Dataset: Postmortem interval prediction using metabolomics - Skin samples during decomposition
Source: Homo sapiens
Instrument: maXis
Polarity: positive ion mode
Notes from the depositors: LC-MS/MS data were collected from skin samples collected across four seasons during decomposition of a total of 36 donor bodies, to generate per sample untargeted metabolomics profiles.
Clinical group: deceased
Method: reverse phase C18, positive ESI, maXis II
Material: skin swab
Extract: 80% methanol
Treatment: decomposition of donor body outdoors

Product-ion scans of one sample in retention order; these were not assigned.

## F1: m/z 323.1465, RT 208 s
151.100:5.5, 179.104:4.8, 179.146:5.9, 181.036:4.9, 183.098:7.6, 186.110:4.9, 189.065:5.0, 197.125:6.1, 205.121:5.0, 210.177:6.3, 215.109:8.5, 239.043:5.5, 243.102:5.8, 251.054:5.8, 261.102:6.0, 265.088:5.4, 321.170:5.6, 323.142:100.0

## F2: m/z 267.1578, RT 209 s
105.019:8.0, 117.090:9.1, 119.089:8.6, 137.131:9.8, 141.100:7.8, 167.000:8.2, 181.114:11.0, 197.109:9.2, 208.077:9.5, 209.127:14.6, 231.149:9.6, 237.044:8.0, 247.184:7.3, 249.120:9.6, 249.189:8.6, 251.075:7.3, 251.199:19.0, 267.156:100.0

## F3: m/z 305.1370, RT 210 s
157.016:3.5, 165.062:4.1, 168.108:4.4, 172.053:3.4, 175.075:3.5, 181.118:5.1, 183.098:3.7, 187.151:3.8, 242.118:3.2, 255.025:3.4, 263.136:4.6, 267.172:5.0, 270.159:4.0, 303.098:5.2, 303.155:3.4, 303.170:5.0, 303.224:8.0, 305.137:100.0

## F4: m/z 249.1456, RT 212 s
100.115:3.0, 102.950:2.5, 105.068:2.9, 109.091:2.4, 113.102:1.8, 129.058:3.2, 167.139:3.5, 187.135:3.0, 196.991:2.7, 207.008:2.6, 207.068:3.5, 212.124:2.3, 213.101:2.1, 219.068:1.7, 231.123:3.1, 231.152:2.0, 247.083:2.0, 249.145:100.0

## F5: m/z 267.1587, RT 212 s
95.083:64.6, 123.021:65.8, 137.126:57.3, 147.115:59.8, 151.079:95.1, 153.046:63.4, 153.127:62.2, 164.081:59.8, 173.141:68.3, 175.101:80.5, 184.086:65.8, 205.148:59.8, 223.087:58.6, 231.084:100.0, 244.093:63.4, 248.136:62.2, 249.105:59.8, 261.057:59.8

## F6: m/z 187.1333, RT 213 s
109.096:10.3, 127.098:2.9, 133.100:19.1, 163.086:8.8, 163.110:8.8, 169.100:10.1, 169.126:26.8, 170.085:7.8, 171.114:11.7, 181.000:10.7, 181.124:10.1, 187.130:100.0

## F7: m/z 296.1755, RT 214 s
105.067:37.7, 161.131:7.8, 163.107:6.6, 186.084:7.9, 200.133:6.3, 201.128:6.2, 216.178:10.1, 220.079:9.3, 235.120:7.1, 249.142:7.0, 276.172:6.2, 277.137:6.7, 277.175:7.6, 278.223:6.6, 279.206:6.9, 294.164:6.2, 294.211:28.1, 296.173:100.0

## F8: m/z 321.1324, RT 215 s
121.060:4.7, 124.047:4.8, 141.053:5.3, 179.111:4.8, 183.091:4.9, 193.115:4.4, 220.078:4.4, 261.098:7.2, 279.077:4.3, 285.134:4.5, 286.110:4.4, 287.055:6.9, 287.150:5.6, 304.150:4.9, 306.148:4.2, 319.089:4.6, 319.130:9.4, 321.134:100.0

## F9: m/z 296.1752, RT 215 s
85.037:54.3, 95.083:67.6, 105.029:47.7, 105.074:61.6, 106.071:58.9, 129.059:45.0, 135.086:53.0, 161.052:46.3, 167.110:49.7, 179.085:50.3, 184.146:53.7, 185.028:46.3, 203.068:43.7, 234.201:44.3, 250.123:55.0, 257.230:49.7, 294.172:48.3, 294.211:100.0

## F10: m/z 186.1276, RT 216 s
118.971:26.8, 122.108:20.6, 123.095:19.6, 123.113:37.1, 127.075:21.1, 144.120:11.9, 145.106:23.7, 149.093:24.7, 153.044:36.1, 164.110:28.9, 167.038:28.9, 186.129:100.0

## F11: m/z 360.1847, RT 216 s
99.048:17.1, 106.069:11.0, 107.041:13.5, 123.058:12.5, 125.096:15.3, 163.076:100.0, 200.204:11.4, 215.105:11.2, 248.140:12.0, 259.084:14.7, 284.019:12.9, 300.200:13.7, 315.129:11.4, 325.207:13.9, 341.242:16.9, 343.173:18.8, 357.228:13.1, 358.233:27.8

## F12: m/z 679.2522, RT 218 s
97.066:1.9, 177.094:2.3, 253.168:4.0, 263.163:2.1, 335.141:1.9, 335.180:2.0, 336.177:2.1, 337.105:51.9, 338.109:9.7, 339.107:3.6, 351.219:2.1, 363.181:3.0, 364.193:2.3, 365.136:100.0, 366.139:16.0, 366.194:2.0, 367.140:2.3, 367.208:2.9
